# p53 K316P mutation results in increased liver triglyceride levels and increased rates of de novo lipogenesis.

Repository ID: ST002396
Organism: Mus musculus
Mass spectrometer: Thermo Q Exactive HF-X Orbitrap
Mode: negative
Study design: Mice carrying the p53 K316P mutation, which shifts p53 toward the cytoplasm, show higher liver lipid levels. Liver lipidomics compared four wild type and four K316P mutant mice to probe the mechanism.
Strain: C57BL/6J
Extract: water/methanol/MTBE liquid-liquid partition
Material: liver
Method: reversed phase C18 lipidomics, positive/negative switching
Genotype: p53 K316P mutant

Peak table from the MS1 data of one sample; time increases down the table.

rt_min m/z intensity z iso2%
3.79 397.0101 7.7e4 - -
3.79 229.0723 7.3e4 - -
3.81 476.9981 1.0e5 - -
3.83 526.3519 1.3e5 - -
3.83 327.0063 1.1e5 - -
3.83 216.9891 1.1e5 - -
3.83 529.0109 9.8e4 - -
3.83 437.0231 8.8e4 - -
3.83 529.3057 8.6e4 - -
3.83 403.0009 7.5e4 - -
3.83 308.9978 7.5e4 - -
3.85 478.1351 2.2e5 - -
3.85 1800.1203 1.4e5 - -
3.85 485.0044 1.0e5 - -
3.85 606.4863 9.9e4 - -
3.85 355.0003 9.2e4 - -
3.85 471.0072 9.1e4 - -
3.85 454.9949 8.9e4 - -
3.85 305.0028 8.5e4 - -
3.85 365.0041 8.4e4 - -
3.85 218.9878 7.6e4 - -
3.87 218.7512 2.5e5 - -
3.87 555.3510 1.7e5 - -
3.87 595.2856 1.4e5 - -
3.87 480.1323 1.3e5 - -
3.87 356.9975 1.0e5 - -
3.87 406.9952 1.0e5 - -
3.87 621.2843 9.5e4 - -
3.87 282.9816 9.2e4 - -
3.87 283.0009 8.5e4 - -
3.87 404.9985 7.8e4 - -
3.87 537.0175 7.5e4 - -
3.89 862.5785 1.8e5 - -
3.89 864.5355 1.3e5 - -
3.89 1202.8423 1.3e5 - -
3.89 336.9910 1.1e5 - -
3.89 312.9919 8.8e4 - -
3.91 433.0105 1.1e5 - -
3.91 264.9908 1.0e5 - -
3.91 464.9986 9.1e4 - -
